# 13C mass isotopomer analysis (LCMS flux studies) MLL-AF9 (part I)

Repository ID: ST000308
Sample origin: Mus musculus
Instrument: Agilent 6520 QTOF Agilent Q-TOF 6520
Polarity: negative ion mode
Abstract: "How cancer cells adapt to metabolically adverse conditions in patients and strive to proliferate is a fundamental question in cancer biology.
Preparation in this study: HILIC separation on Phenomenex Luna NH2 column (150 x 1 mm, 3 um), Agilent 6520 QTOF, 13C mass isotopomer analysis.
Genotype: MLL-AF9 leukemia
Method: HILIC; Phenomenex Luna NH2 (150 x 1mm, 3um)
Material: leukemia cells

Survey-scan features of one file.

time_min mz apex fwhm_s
1.60 543.272 1.7e3 8
1.60 531.279 1.6e3 10
1.60 488.252 1.5e3 7
1.60 318.075 1.4e3 6
1.60 504.250 1.2e3 6
1.61 316.066 2.4e3 9
1.61 304.064 2.4e3 11
1.61 234.922 2.3e3 13
1.61 260.918 2.3e3 8
1.61 270.938 2.1e3 8
1.61 134.893 2.0e3 15
1.61 415.175 1.8e3 16
1.61 291.098 1.5e3 7
1.61 663.343 1.5e3 21
1.61 161.840 1.4e3 10
1.61 460.226 1.4e3 20
1.61 360.138 1.4e3 9
1.61 433.175 1.4e3 10
1.61 305.079 1.3e3 8
1.63 670.223 3.9e3 11
1.63 487.279 3.1e3 21
1.63 332.916 2.4e3 9
1.63 502.246 2.4e3 11
1.63 276.931 2.3e3 9
1.63 233.923 2.2e3 10
1.63 314.905 2.1e3 10
1.63 424.102 2.1e3 9
1.63 503.268 2.1e3 21
1.63 527.274 1.7e3 13
1.63 174.958 1.5e3 11
1.63 209.933 1.4e3 10
1.63 198.953 1.4e3 35
1.63 173.956 1.3e3 6
1.63 311.909 1.3e3 8
1.63 689.348 1.2e3 12
1.65 217.004 5.6e3 7
1.65 210.931 5.0e3 10
1.65 312.907 5.0e3 9
1.65 306.075 4.0e3 10
1.65 286.911 4.0e3 10
1.65 257.923 3.8e3 9
1.65 470.253 3.5e3 15
1.65 336.898 3.1e3 9
1.65 259.919 2.8e3 10
1.65 195.032 2.4e3 9
1.65 136.935 2.4e3 10
1.65 489.271 2.4e3 16
1.65 288.909 2.3e3 11
1.65 486.247 2.2e3 17
1.65 529.285 2.2e3 22
1.65 146.865 2.0e3 12
1.65 356.993 1.8e3 12
1.65 331.919 1.7e3 12
1.65 458.221 1.7e3 11
1.65 214.913 1.6e3 8
1.65 519.265 1.5e3 14
1.65 664.322 1.3e3 8
1.65 292.891 1.3e3 13
1.66 141.015 3.3e3 16
1.66 517.269 2.1e3 16
1.66 144.868 2.0e3 12
1.66 177.025 1.6e3 6
1.66 192.957 1.5e3 11
1.66 661.368 1.4e3 23
1.66 652.216 1.4e3 13
1.68 640.279 2.9e3 15
1.68 515.276 2.5e3 11
1.68 197.806 2.1e3 13
1.68 195.810 2.0e3 11
1.68 580.256 1.9e3 15
1.68 444.239 1.7e3 15
1.70 702.537 5.2e3 9
1.70 511.227 2.7e3 4
1.70 621.316 1.8e3 4
1.71 471.250 3.3e3 13
1.71 577.352 1.6e3 5
1.73 648.262 4.0e3 6
1.73 472.250 2.6e3 15
1.73 496.255 2.3e3 11
1.73 686.236 2.1e3 5
1.73 650.265 1.6e3 6
1.75 723.595 4.9e3 14
1.75 684.239 3.0e3 5
1.75 501.262 2.4e3 22
1.75 647.126 2.2e3 17
1.75 695.564 1.7e3 11
1.75 502.260 1.4e3 11
1.75 427.298 1.3e3 5
1.76 531.291 1.2e3 8
1.78 621.324 1.8e3 12
1.78 572.318 1.4e3 14
1.80 513.291 2.4e3 17
1.80 374.248 2.3e3 15
1.81 459.332 1.9e3 5
1.81 428.330 1.6e3 6
1.81 225.025 1.5e3 25
1.81 608.292 1.4e3 18
1.81 438.291 1.3e3 5
1.83 423.142 3.9e3 26
1.83 422.145 2.9e3 26
1.83 585.343 2.6e3 19
1.83 271.099 2.0e3 29
1.83 385.256 1.7e3 13
1.83 315.083 1.6e3 20
1.83 447.203 1.5e3 7
1.85 439.286 4.0e3 32
1.85 519.109 3.7e3 19
1.85 515.285 3.3e3 22
1.85 343.168 3.0e3 18
1.85 381.251 2.3e3 16
1.85 554.339 2.2e3 16
1.85 451.311 2.2e3 14
1.85 359.121 2.0e3 10
1.85 297.046 1.9e3 19
1.85 441.287 1.9e3 10
1.85 609.287 1.5e3 17
1.85 406.296 1.5e3 23
1.85 796.167 1.2e3 23
1.85 535.126 1.2e3 9
1.86 439.283 4.7e3 14
1.86 530.300 3.0e3 19
1.86 369.247 2.5e3 30
1.86 414.283 2.1e3 5
1.86 361.259 2.0e3 12
1.86 466.308 1.9e3 7
1.86 371.279 1.9e3 16
1.86 794.170 1.6e3 23
1.86 571.313 1.6e3 14
1.86 453.147 1.5e3 5
1.86 388.284 1.4e3 15
1.86 634.527 1.4e3 5
1.86 487.370 1.3e3 14
1.86 439.138 1.3e3 10
1.86 299.257 1.3e3 13
1.88 437.289 5.0e3 15
1.88 607.287 3.2e3 18
1.88 645.128 2.8e3 17
1.88 466.168 2.7e3 19
1.88 297.242 2.6e3 10
1.88 369.243 2.0e3 17
1.88 489.334 1.8e3 4
1.88 242.175 1.7e3 16
1.88 91.022 1.7e3 16
1.88 816.610 1.7e3 29
1.88 556.319 1.4e3 17
1.88 269.246 1.4e3 13
1.90 387.274 4.4e3 15
1.90 375.276 3.9e3 22
1.90 463.323 3.4e3 20
1.90 719.150 2.8e3 16
1.90 314.079 2.2e3 17
1.90 221.152 2.1e3 14
1.90 459.338 1.8e3 5
1.90 475.359 1.8e3 16
1.90 461.188 1.7e3 19
1.90 363.230 1.6e3 25
1.90 533.125 1.5e3 20
1.90 723.979 1.5e3 12
1.90 835.626 1.3e3 10
1.91 776.562 4.9e3 15
1.91 778.575 3.9e3 14
1.91 473.376 3.2e3 11
1.91 149.009 2.7e3 22
1.91 170.027 2.6e3 18
1.91 373.293 1.3e3 12
1.93 818.489 3.7e3 21
1.93 766.536 2.8e3 17
1.93 795.168 2.5e3 20
1.93 793.169 2.3e3 21
1.93 756.577 2.1e3 19
1.93 453.312 1.9e3 15
1.93 725.507 1.7e3 10
1.93 166.041 1.6e3 22
1.93 406.306 1.6e3 7
1.93 450.349 1.4e3 9
1.95 792.577 4.1e3 13
1.95 724.489 2.5e3 14
1.95 765.399 1.9e3 22
1.95 479.355 1.7e3 15
1.95 436.290 1.5e3 13
1.96 873.702 4.5e3 13
1.96 435.292 4.0e3 14
1.96 539.320 3.3e3 8
1.96 830.621 2.9e3 15
1.96 804.603 2.9e3 14
1.96 872.676 2.0e3 12
1.96 401.321 2.0e3 19
1.96 869.679 1.7e3 14
1.96 333.225 1.3e3 20
1.98 489.344 1.8e3 12
2.00 754.575 3.1e3 17
2.00 871.694 3.1e3 15
2.00 772.586 2.3e3 10
2.00 311.294 2.3e3 11
2.00 757.593 1.7e3 6
2.01 675.522 5.6e3 10
2.01 626.516 5.5e3 10
2.01 704.588 5.4e3 16
2.01 533.397 4.8e3 11
2.01 782.645 4.4e3 7
2.01 477.355 4.0e3 19
2.01 690.626 4.0e3 6
2.01 676.534 2.9e3 11
2.01 793.309 2.8e3 11
2.01 794.560 2.6e3 20
2.01 870.691 2.5e3 17
2.01 509.358 2.4e3 23
2.01 729.422 2.3e3 13
2.01 221.154 1.7e3 10
2.01 253.217 1.5e3 7
2.01 577.446 1.3e3 5
2.01 866.673 1.3e3 15
2.01 623.408 1.2e3 14
2.01 868.686 1.2e3 12
2.03 281.247 4.4e3 19
2.03 673.533 3.9e3 9
2.03 459.366 3.7e3 16
2.03 711.460 3.5e3 6
2.03 806.619 3.4e3 7
2.03 810.679 3.4e3 15
2.03 575.450 2.6e3 9
2.03 224.028 2.5e3 23
2.03 852.652 2.0e3 20
2.03 833.626 1.6e3 21
2.03 835.636 1.6e3 19
2.03 515.427 1.5e3 12
2.03 864.654 1.4e3 20
2.03 613.500 1.3e3 18
2.05 687.406 5.4e3 11
2.05 790.596 5.3e3 28
2.05 796.565 5.1e3 19
2.05 798.574 2.8e3 25
2.05 240.061 2.2e3 8
2.05 380.267 1.7e3 15
2.05 836.628 1.6e3 23
2.05 345.119 1.4e3 8
2.05 501.412 1.3e3 18
2.05 574.492 1.3e3 23
2.06 843.639 5.4e3 15
2.06 867.186 5.4e3 10
2.06 435.320 5.1e3 16
2.06 648.627 5.1e3 15
2.06 868.188 5.0e3 10
2.06 635.530 3.7e3 10
2.06 717.603 2.6e3 16
2.06 834.621 2.2e3 25
2.06 289.086 2.0e3 12
2.06 136.891 1.6e3 28
2.06 767.396 1.2e3 15
2.06 828.616 1.2e3 10
2.06 786.668 1.2e3 13
2.08 869.185 5.4e3 10
2.08 713.597 2.6e3 19
2.08 600.372 1.9e3 12
2.08 862.655 1.8e3 29
2.08 622.610 1.4e3 16
2.08 487.397 1.3e3 16
2.08 785.665 1.3e3 23
2.10 134.893 4.2e3 22
2.10 410.275 3.0e3 16
2.10 591.318 1.9e3 14
2.10 377.295 1.8e3 23
2.10 696.617 1.7e3 13
2.10 756.557 1.6e3 10
2.10 863.654 1.5e3 24
2.10 799.559 1.4e3 13
2.10 483.354 1.2e3 14
2.11 636.568 3.9e3 19
2.11 638.583 3.6e3 19
2.11 115.075 3.4e3 42
2.11 731.569 1.9e3 29
2.13 381.257 2.8e3 19
2.13 116.928 2.7e3 16
2.13 372.302 2.1e3 15
2.13 620.595 1.7e3 15
2.15 388.829 2.1e3 12
2.15 718.601 1.5e3 14
2.16 694.626 3.9e3 12
2.16 734.574 1.7e3 12
2.16 719.595 1.6e3 17
2.18 639.558 2.5e3 14
2.18 388.151 1.4e3 5
2.20 715.586 3.8e3 6
2.20 590.319 3.5e3 16
2.20 211.131 2.4e3 9
2.20 436.325 1.4e3 11
2.21 645.580 3.5e3 15
2.21 738.340 3.5e3 18
2.21 676.577 1.5e3 8
2.21 428.785 1.4e3 14
2.23 739.336 3.6e3 19
2.23 824.594 3.0e3 4
2.23 737.546 2.1e3 15
2.23 757.547 1.4e3 7
2.25 388.832 4.1e3 12
2.25 616.546 3.9e3 18
2.25 424.793 3.8e3 8
2.25 672.601 3.6e3 21
2.25 743.613 3.1e3 4
2.25 749.597 2.6e3 12
2.25 695.624 2.6e3 19
2.25 771.639 2.5e3 18
2.25 770.633 1.5e3 10
2.26 737.337 5.2e3 20
2.26 397.092 4.8e3 8
2.26 711.610 4.6e3 10
2.26 733.573 3.9e3 19
2.26 821.641 3.8e3 5
2.26 422.793 3.5e3 12
2.26 717.583 3.1e3 16
2.26 452.163 3.0e3 9
2.26 698.600 2.7e3 19
2.26 469.120 2.4e3 8
2.26 741.607 2.3e3 14
2.26 745.622 2.2e3 16
2.26 650.461 1.9e3 6
2.26 747.376 1.6e3 16
2.26 433.138 1.5e3 22
2.26 647.504 1.5e3 7
2.26 772.625 1.4e3 9
2.26 855.976 1.3e3 16
2.26 705.994 1.2e3 13
2.28 617.495 5.4e3 13
2.28 695.173 4.9e3 7
2.28 390.829 4.8e3 11
2.28 753.556 4.4e3 28
2.28 599.364 3.6e3 23
2.28 383.065 3.5e3 6
2.28 687.428 3.5e3 6
2.28 589.482 3.3e3 11
2.28 392.825 2.8e3 14
2.28 674.582 2.8e3 8
2.28 639.205 2.2e3 9
2.28 829.564 2.0e3 11
2.28 577.123 2.0e3 7
2.28 386.829 2.0e3 15
2.28 792.596 1.7e3 4
2.28 697.608 1.6e3 5
2.28 311.117 1.4e3 8
2.28 457.057 1.3e3 7
2.30 463.352 4.6e3 5
2.30 646.600 2.8e3 6
2.30 249.160 2.4e3 7
2.30 468.154 2.1e3 6
2.30 553.191 1.5e3 27
2.30 128.034 1.5e3 31
2.31 713.184 4.9e3 6
2.31 539.139 3.7e3 7
2.31 593.136 3.6e3 6
2.31 427.302 3.1e3 8
2.31 174.055 2.9e3 8
2.31 437.137 2.8e3 37
2.31 773.154 2.6e3 6
2.31 419.082 2.5e3 4
2.31 595.124 2.2e3 6
2.31 455.128 2.0e3 5
2.31 653.095 1.9e3 4
2.31 719.219 1.8e3 7
2.33 514.308 5.3e3 5
2.33 327.031 4.2e3 8
2.33 659.199 4.2e3 7
2.33 211.079 4.2e3 6
2.33 281.247 3.4e3 6
2.33 614.281 2.7e3 5
2.33 93.035 2.6e3 4
2.33 483.307 2.3e3 5
2.33 253.216 1.9e3 5
2.35 564.348 5.3e3 6
2.35 1051.653 5.2e3 5
2.35 224.068 3.8e3 6
2.35 538.347 3.8e3 4
2.35 844.948 3.6e3 5
2.35 608.391 3.4e3 4
2.35 794.950 3.1e3 5
2.35 626.352 3.1e3 5
2.35 628.366 3.1e3 5
2.35 1037.669 3.0e3 4
2.35 569.374 3.0e3 6
2.35 1079.683 2.9e3 4
2.35 894.944 2.8e3 5
2.35 944.940 2.6e3 5
2.35 513.319 2.5e3 4
2.35 694.956 2.5e3 6
2.35 227.200 1.9e3 29
2.35 994.940 1.9e3 5
2.35 624.386 1.8e3 5
2.35 597.360 1.7e3 10
2.35 591.262 1.6e3 6
2.35 1065.696 1.4e3 4
2.35 610.395 1.4e3 5
2.36 1039.679 4.7e3 5
2.36 1011.654 4.7e3 5
2.36 1081.692 3.9e3 5
2.36 680.443 2.6e3 4
2.36 744.954 2.4e3 6
2.36 241.083 2.2e3 8
2.36 644.960 2.1e3 9
2.36 778.535 1.8e3 6
2.36 781.507 1.7e3 4
2.36 606.232 1.6e3 7
